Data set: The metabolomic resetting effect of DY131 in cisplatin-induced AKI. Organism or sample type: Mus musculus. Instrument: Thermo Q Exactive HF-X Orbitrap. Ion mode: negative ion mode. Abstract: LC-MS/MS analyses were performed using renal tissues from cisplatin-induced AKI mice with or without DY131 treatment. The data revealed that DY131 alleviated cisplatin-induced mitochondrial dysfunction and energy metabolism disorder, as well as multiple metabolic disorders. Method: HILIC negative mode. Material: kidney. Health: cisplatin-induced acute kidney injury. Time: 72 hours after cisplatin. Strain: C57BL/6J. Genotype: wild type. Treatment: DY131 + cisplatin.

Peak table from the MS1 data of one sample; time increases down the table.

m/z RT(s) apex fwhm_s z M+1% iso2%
279.047 61 1.6e5 6 - - -
724.523 61 1.4e5 24 - - -
893.612 61 1.3e5 15 - - -
482.120 61 1.3e5 5 - - -
217.002 61 1.1e5 24 - - -
221.154 61 1.1e5 4 - - -
158.008 61 9.9e4 12 - - -
194.012 61 8.1e4 7 - - -
360.148 61 5.2e4 6 - - -
201.025 61 3.1e4 11 - - -
761.530 61 1.7e5 4 - - -
377.246 61 1.3e5 4 - - -
736.493 61 9.6e4 6 - - -
164.034 62 2.3e5 7 - - -
228.051 62 1.3e5 5 - - -
243.196 62 8.0e4 16 - - -
267.196 63 1.8e5 4 - - -
241.180 63 1.8e5 7 - - -
719.487 63 1.1e5 5 - - -
127.002 63 9.2e4 27 - - -
742.537 63 7.5e4 7 - - -
229.944 63 6.5e4 4 - - -
339.199 63 4.3e4 28 - - -
160.024 63 3.7e4 10 - - -
220.046 64 2.1e5 5 - - -
239.164 64 1.6e5 9 - - -
888.577 65 1.7e5 18 1 53 -
342.247 65 1.5e5 7 - - -
848.581 65 1.4e5 19 - - -
827.600 65 8.4e4 15 - - -
218.048 65 4.7e4 14 - - -
890.590 66 1.8e5 14 1 67 -
824.582 66 1.4e5 14 1 63 -
894.617 66 8.4e4 12 1 48 -
326.278 66 6.9e4 7 - - -
183.101 66 3.8e4 7 - - -
72.008 66 2.8e4 5 - - -
233.154 66 2.6e4 4 - - -
185.117 67 7.1e4 14 - - -
181.016 68 1.0e5 4 - - -
224.911 68 5.9e4 23 - - -
220.917 69 2.0e5 16 - - -
156.990 69 9.6e4 16 - - -
151.060 70 1.4e5 33 - - -
250.144 70 3.0e4 11 - - -
222.914 70 2.1e5 14 - - -
826.595 70 1.7e5 26 - - -
135.044 70 9.2e4 10 - - -
159.065 70 6.1e4 10 - - -
150.055 70 4.3e4 8 - - -
219.014 70 2.4e4 4 - - -
86.024 71 1.1e5 30 - - -
193.008 71 3.2e4 14 - - -
250.986 71 2.4e4 6 - - -
97.039 72 1.3e5 30 - - -
229.028 73 2.4e5 8 - - -
247.002 73 7.3e4 6 - - -
320.081 73 7.1e4 14 - - -
182.012 73 4.7e4 7 - - -
130.930 73 2.9e4 12 - - -
71.013 74 1.4e5 12 - - -
451.089 74 5.7e4 7 - - -
994.565 74 5.4e4 5 - - -
187.133 74 4.9e4 11 - - -
326.187 74 3.4e4 7 - - -
174.016 75 1.1e5 8 - - -
213.149 76 1.0e5 12 - - -
202.995 76 8.6e4 15 - - -
787.511 76 8.3e4 8 - - -
202.050 76 6.0e4 8 - - -
913.578 76 2.5e4 8 - - -
151.050 77 1.9e5 5 - - -
211.072 77 1.6e5 5 - - -
179.996 77 1.1e5 33 - - -
838.560 77 6.7e4 4 - - -
162.055 77 3.8e4 7 - - -
114.001 78 8.1e4 5 - - -
144.029 78 6.5e4 6 - - -
237.061 79 1.8e5 7 - - -
482.987 79 8.0e4 6 - - -
484.984 79 6.6e4 5 - - -
308.970 80 9.8e4 8 - - -
845.609 80 9.7e4 8 - - -
557.281 80 1.0e5 9 - - -
289.067 81 1.0e5 6 - - -
920.611 81 9.5e4 6 - - -
310.967 81 8.7e4 8 - - -
344.947 81 8.6e4 8 - - -
156.000 81 7.2e4 27 - - -
215.164 81 6.6e4 11 - - -
348.941 82 9.4e4 7 - - -
893.583 82 8.7e4 4 - - -
424.992 82 8.6e4 4 - - -
272.059 83 2.4e5 12 - - -
346.944 83 1.3e5 8 - - -
192.032 84 1.3e5 12 - - -
105.018 86 7.4e4 114 - - -
209.031 86 5.9e4 5 - - -
135.044 87 7.3e4 5 - - -
166.050 89 2.1e5 17 - - -
